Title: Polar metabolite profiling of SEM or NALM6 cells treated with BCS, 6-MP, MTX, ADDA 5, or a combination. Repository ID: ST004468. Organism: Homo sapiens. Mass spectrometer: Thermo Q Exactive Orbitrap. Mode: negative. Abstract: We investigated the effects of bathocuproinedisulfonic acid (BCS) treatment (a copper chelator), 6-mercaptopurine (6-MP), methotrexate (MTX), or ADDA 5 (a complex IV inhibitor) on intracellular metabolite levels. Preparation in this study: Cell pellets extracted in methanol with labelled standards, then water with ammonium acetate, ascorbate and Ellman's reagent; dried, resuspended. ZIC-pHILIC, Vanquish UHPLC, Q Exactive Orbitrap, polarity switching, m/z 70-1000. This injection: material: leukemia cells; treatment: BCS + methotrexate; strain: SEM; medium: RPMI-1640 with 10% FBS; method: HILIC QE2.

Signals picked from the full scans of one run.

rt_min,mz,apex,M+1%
8.11,232.083,1.5e5,-
8.13,287.052,4.0e5,-
8.13,403.556,3.8e5,-
8.13,542.046,1.8e5,-
8.14,346.078,6.8e5,-
8.14,152.060,5.1e5,-
8.14,76.970,3.3e5,-
8.14,345.028,2.6e5,-
8.14,243.062,2.5e5,-
8.14,204.052,2.2e5,-
8.14,328.068,1.8e5,-
8.14,231.032,1.8e5,-
8.14,394.081,1.5e5,-
8.14,103.008,1.5e5,-
8.16,229.959,7.9e5,-
8.16,402.992,5.3e5,16
8.16,376.051,3.8e5,-
8.16,291.053,1.3e6,12
8.16,222.063,5.5e5,-
8.16,319.068,2.2e5,-
8.16,163.081,1.9e5,-
8.16,164.040,1.8e5,-
8.16,275.002,1.8e5,-
8.16,484.095,1.7e5,-
8.18,446.991,4.7e5,18
8.18,163.018,4.1e5,-
8.18,415.100,3.5e5,14
8.18,263.077,2.9e5,-
8.18,218.031,2.1e5,-
8.18,275.022,2.0e5,-
8.18,370.017,2.0e5,-
8.18,127.022,1.5e5,-
8.21,71.014,7.7e5,-
8.21,290.058,2.8e5,-
8.21,247.064,2.8e5,-
8.21,81.046,2.2e5,-
8.21,367.988,1.7e5,-
8.21,289.057,1.6e5,-
8.21,173.083,1.5e5,-
8.23,369.014,1.3e6,-
8.23,373.070,1.9e6,16
8.23,262.018,5.0e5,-
8.23,372.073,4.5e5,-
8.23,413.084,4.0e5,21
8.23,181.073,3.5e5,-
8.23,124.990,3.2e5,-
8.23,393.079,3.2e5,-
8.23,202.073,2.2e5,-
8.23,392.095,2.0e5,-
8.23,401.084,1.9e5,-
8.23,354.012,1.8e5,-
8.23,213.079,1.6e5,-
8.23,411.090,1.5e5,-
8.25,367.069,7.5e5,18
8.25,366.073,1.6e5,-
8.26,133.016,2.0e6,-
8.26,355.052,9.0e5,-
8.26,157.063,7.8e5,-
8.26,246.062,7.2e5,-
8.26,366.997,5.9e5,-
8.26,349.014,5.7e5,18
8.26,219.052,5.2e5,-
8.26,328.014,2.9e5,-
8.26,249.043,2.1e5,-
8.28,353.009,1.0e6,-
8.28,375.086,3.2e5,-
8.28,195.052,2.1e6,-
8.28,109.042,1.4e6,-
8.28,365.084,1.1e6,13
8.28,345.075,7.9e5,-
8.28,341.975,6.7e5,31
8.28,305.024,4.6e5,17
8.28,155.001,3.8e5,-
8.28,293.069,3.8e5,10
8.28,202.050,2.0e5,-
8.28,108.005,1.9e5,-
8.30,258.023,4.4e5,-
8.30,371.029,2.8e5,-
8.31,428.095,1.0e6,19
8.31,163.019,7.5e5,-
8.31,153.032,5.7e5,-
8.31,106.997,3.4e5,-
8.31,162.973,2.7e5,-
8.31,103.008,2.5e5,-
8.31,139.053,2.4e5,-
8.31,515.035,2.2e5,-
8.31,93.035,1.7e5,-
8.31,563.043,1.6e5,-
8.31,344.079,1.6e5,-
8.33,338.078,4.8e5,-
8.33,294.992,1.7e5,-
8.33,275.089,1.5e5,-
8.33,339.074,2.1e6,12
8.33,316.991,2.0e6,12
8.33,163.033,8.3e5,-
8.33,349.039,7.9e5,-
8.33,226.048,5.4e5,-
8.33,343.034,3.5e5,-
8.33,342.022,2.7e5,-
8.33,176.058,1.6e5,-
8.33,302.100,1.5e5,-
8.36,104.007,2.1e6,-
8.36,263.058,2.1e6,-
8.36,211.002,1.6e6,-
8.36,71.014,1.4e6,-
8.36,135.072,1.4e6,-
8.36,329.073,8.9e5,-
8.36,134.991,5.9e5,-
8.36,105.009,5.8e5,-
8.36,487.040,5.0e5,31
8.36,103.032,3.8e5,-
8.36,418.996,3.3e5,-
8.36,101.005,3.2e5,-
8.36,351.055,3.0e5,-
8.36,331.079,2.5e5,-
8.36,250.985,2.3e5,-
8.36,353.019,2.1e5,-
8.36,325.059,1.9e5,-
8.36,391.001,1.8e5,-
8.36,279.175,1.5e5,-
8.36,295.067,1.5e5,-
8.37,279.066,1.5e5,-
8.38,87.009,2.0e6,-
8.38,117.021,1.9e6,-
8.38,299.062,7.3e5,-
8.38,262.062,5.0e5,-
8.38,215.068,4.1e5,-
8.38,185.970,3.8e5,-
8.38,318.084,3.8e5,-
8.38,199.992,2.8e5,-
8.38,81.046,2.3e5,-
8.38,322.078,2.0e5,-
8.38,244.058,2.0e5,-
8.38,331.556,1.9e5,-
8.38,198.987,1.9e5,-
8.38,376.089,1.6e5,-
8.40,341.019,1.8e6,-
8.40,459.045,3.3e5,-
8.40,313.024,1.2e6,7
8.40,664.120,1.0e6,35
8.40,321.046,8.6e5,-
8.40,155.002,4.1e5,-
8.40,276.988,3.5e5,-
8.40,164.985,3.2e5,-
8.40,102.976,3.1e5,-
8.40,259.977,2.8e5,-
8.40,204.016,2.8e5,-
8.40,396.971,2.3e5,-
8.40,350.073,2.0e5,-
8.40,351.003,1.5e5,-
8.42,295.013,3.6e5,-
8.43,357.058,2.0e6,-
8.43,163.034,1.0e6,-
8.43,273.073,8.5e5,-
8.43,163.020,8.2e5,-
8.43,271.067,4.5e5,-
8.43,163.052,4.1e5,-
8.43,328.060,3.9e5,-
8.43,183.078,3.4e5,-
8.43,210.984,3.2e5,-
8.43,163.035,3.2e5,-
8.43,147.058,2.6e5,-
8.43,126.021,2.4e5,-
8.43,352.070,2.3e5,-
8.43,307.067,2.3e5,-
8.43,264.061,2.1e5,-
8.43,307.030,1.9e5,-
8.43,247.027,1.8e5,-
8.43,351.094,1.7e5,-
8.45,71.014,1.8e6,-
8.45,165.068,1.0e6,-
8.45,154.016,8.9e5,-
8.45,356.110,7.2e5,-
8.45,130.982,4.0e5,-
8.45,450.090,2.5e5,-
8.45,337.089,2.5e5,-
8.45,322.998,2.3e5,-
8.45,192.989,2.3e5,-
8.45,511.132,1.9e5,-
8.45,461.105,1.9e5,-
8.45,197.809,1.7e5,-
8.45,228.052,1.5e5,-
8.45,233.067,1.5e5,-
8.48,202.037,1.8e6,-
8.48,189.041,6.0e5,-
8.48,259.057,4.6e5,-
8.48,241.047,4.2e5,-
8.48,358.062,3.8e5,-
8.48,114.021,2.6e5,-
8.48,230.031,2.5e5,-
8.48,159.031,2.3e5,-
8.48,216.052,2.2e5,-
8.48,379.024,2.1e5,-
8.50,263.041,6.9e5,16
8.50,228.994,6.9e5,-
8.50,100.040,4.8e5,-
8.50,347.063,4.3e5,-
8.50,156.031,4.3e5,-
8.50,185.010,3.4e5,-
8.50,331.068,2.6e5,-
8.50,228.010,2.3e5,-
8.50,228.000,2.3e5,-
8.50,290.069,2.0e5,-
8.50,285.073,2.0e5,-
8.50,333.063,2.0e5,-
8.50,199.037,1.8e5,-
8.50,285.049,1.7e5,-
8.50,357.114,1.6e5,-
8.50,262.038,1.6e5,-
8.52,262.057,8.9e5,-
8.52,353.054,7.2e5,16
8.53,286.057,9.4e5,18
8.53,145.002,5.8e5,-
8.53,334.059,5.1e5,-
8.53,261.073,4.5e5,27
8.53,311.062,4.0e5,-
8.53,158.995,3.0e5,-
8.53,232.047,2.9e5,-
8.53,170.047,2.7e5,-
8.53,310.998,2.5e5,-
8.53,352.058,2.2e5,-
8.53,305.016,1.8e5,-
8.54,245.078,4.4e5,-
8.55,230.068,1.1e6,-
8.55,381.049,9.0e5,7
8.55,200.021,7.7e5,-
8.55,288.041,6.6e5,-
8.55,323.043,6.4e5,6
8.55,362.054,5.7e5,23
8.55,321.066,5.2e5,-
8.55,449.105,4.8e5,-
8.55,98.967,4.0e5,-
8.55,276.073,4.0e5,-
8.55,361.058,2.7e5,-
8.55,540.084,2.5e5,-
8.55,291.009,2.3e5,-
8.55,407.064,2.1e5,-
8.55,383.064,2.0e5,-
8.55,253.057,1.8e5,-
8.55,317.063,1.7e5,-
8.55,318.047,1.5e5,-
8.57,403.061,1.7e5,-
8.57,316.036,7.4e5,-
8.57,375.998,6.9e5,7
8.57,336.058,6.5e5,-
8.57,216.994,3.9e5,-
8.57,72.017,3.7e5,-
8.57,229.036,3.0e5,-
8.57,331.029,2.9e5,15
8.57,432.080,2.7e5,18
8.57,397.044,2.7e5,-
8.57,304.068,2.6e5,-
8.57,350.042,2.6e5,-
8.57,295.067,2.6e5,-
8.57,465.070,2.3e5,-
8.57,243.051,2.0e5,-
8.57,380.053,2.0e5,-
8.57,322.048,1.9e5,-
8.57,346.059,1.8e5,-
8.57,226.019,1.7e5,-
8.57,467.086,1.7e5,-
8.57,389.074,1.6e5,-
8.57,479.085,1.6e5,-
8.59,351.038,7.3e5,31
8.59,378.049,2.5e5,-
8.60,145.006,1.4e6,-
8.60,235.046,1.3e6,-
8.60,160.026,1.3e6,-
8.60,127.005,1.2e6,-
8.60,229.977,1.1e6,-
8.60,298.026,1.1e6,-
8.60,249.026,1.0e6,-
8.60,319.048,5.5e5,-
8.60,358.040,5.1e5,12
8.60,202.974,5.0e5,-
8.60,344.043,4.8e5,31
8.60,196.987,4.3e5,-
8.60,353.073,4.0e5,-
8.60,333.047,2.7e5,-
8.60,361.023,2.6e5,-
8.60,379.069,2.6e5,-
8.60,217.083,2.3e5,-
8.60,491.050,2.1e5,-
8.60,356.040,2.0e5,-
8.60,339.057,1.8e5,-
8.60,489.069,1.8e5,-
8.60,377.054,1.8e5,-
8.60,426.060,1.8e5,-
8.60,253.047,1.7e5,-
8.60,319.068,1.7e5,-
8.60,336.021,1.6e5,-
8.62,182.989,1.9e6,-
8.62,247.046,1.4e6,-
8.62,379.033,1.4e6,14
8.62,362.042,1.0e6,-
8.62,390.049,8.5e5,38
8.62,313.018,5.9e5,13
8.62,283.987,4.7e5,-
8.62,333.028,4.1e5,-
8.62,466.085,3.7e5,-
8.62,264.073,3.3e5,-
8.62,257.031,3.2e5,-
8.62,435.059,2.8e5,-
8.62,373.078,2.7e5,-
8.62,408.060,2.5e5,-
8.62,447.059,2.4e5,-
8.62,408.047,2.3e5,-
8.62,423.005,2.1e5,-
8.62,285.073,2.1e5,-
8.62,520.076,2.1e5,-
8.62,378.105,2.0e5,-
8.62,422.004,1.9e5,-
8.62,406.993,1.9e5,-
8.62,279.072,1.8e5,-
8.62,448.074,1.7e5,-
8.62,394.043,1.7e5,-
8.62,274.076,1.6e5,-
8.62,297.007,1.5e5,-
8.62,359.111,1.5e5,-
8.64,506.981,3.5e5,-
8.65,344.031,1.0e6,-
8.65,148.023,8.6e5,-
8.65,86.001,5.2e5,-
8.65,193.025,4.5e5,-
8.65,301.037,4.1e5,-
8.65,406.044,4.0e5,-
8.65,389.053,3.5e5,-
8.65,439.074,3.1e5,-
8.65,378.037,3.1e5,-
8.65,324.066,2.7e5,-
8.65,244.047,2.6e5,-
8.65,222.992,2.5e5,-
8.65,334.089,2.3e5,-
8.65,367.052,2.1e5,-
8.65,494.079,1.8e5,-
8.65,375.058,1.8e5,-
8.65,359.024,1.7e5,25
8.65,429.079,1.5e5,-
8.67,409.044,9.0e5,21
8.67,226.013,6.6e5,-
8.67,512.090,3.2e5,-
8.67,281.028,3.2e5,-
8.67,405.029,2.9e5,-
8.67,395.084,2.3e5,-
8.67,311.062,1.9e5,-
8.67,420.060,1.7e5,-
8.67,398.058,1.7e5,-
8.67,290.089,1.6e5,-
8.67,541.088,1.6e5,-
8.70,144.971,2.3e6,-
8.70,145.027,1.8e6,-
8.70,401.066,7.7e5,-
8.70,495.081,3.0e5,-
8.70,297.023,2.2e5,-
8.70,115.038,2.0e5,-
8.70,467.054,1.9e5,-
8.70,400.100,1.7e5,-
8.70,290.991,1.7e5,-
8.70,352.053,1.5e5,-
8.70,305.016,1.5e5,-
8.72,214.997,1.3e6,-
8.72,145.025,1.1e6,-
8.72,338.045,8.1e5,25
8.72,215.033,7.8e5,-
8.72,134.047,5.3e5,-
8.72,371.047,3.4e5,-
8.72,515.089,2.8e5,-
8.72,100.012,2.5e5,-
8.72,546.958,2.4e5,-
8.72,400.069,2.1e5,-
8.72,500.126,1.9e5,-
8.72,345.075,1.5e5,-
8.75,192.024,2.2e6,-
8.75,118.052,1.2e6,-
8.75,308.099,8.7e5,15
8.75,384.051,6.1e5,25
8.75,393.079,4.9e5,-
8.75,275.041,4.2e5,-
8.75,210.984,3.9e5,-
8.75,123.063,3.6e5,-
8.75,114.021,3.2e5,-
8.75,405.068,3.2e5,-
8.75,633.027,2.6e5,-
8.75,144.004,2.1e5,-
8.75,138.004,2.0e5,-
8.75,363.094,1.9e5,-
8.75,406.100,1.7e5,-
8.75,364.119,1.5e5,-
8.77,231.052,1.4e6,11
8.77,281.052,8.0e5,-
8.77,351.038,8.0e5,-
8.77,364.992,7.6e5,-
8.77,586.993,6.5e5,-
8.77,123.021,5.6e5,-
8.77,319.048,5.6e5,-
8.77,307.989,5.3e5,-
8.77,380.065,5.0e5,-
8.77,144.999,4.9e5,-
8.77,260.993,4.8e5,-
8.77,381.049,4.1e5,-
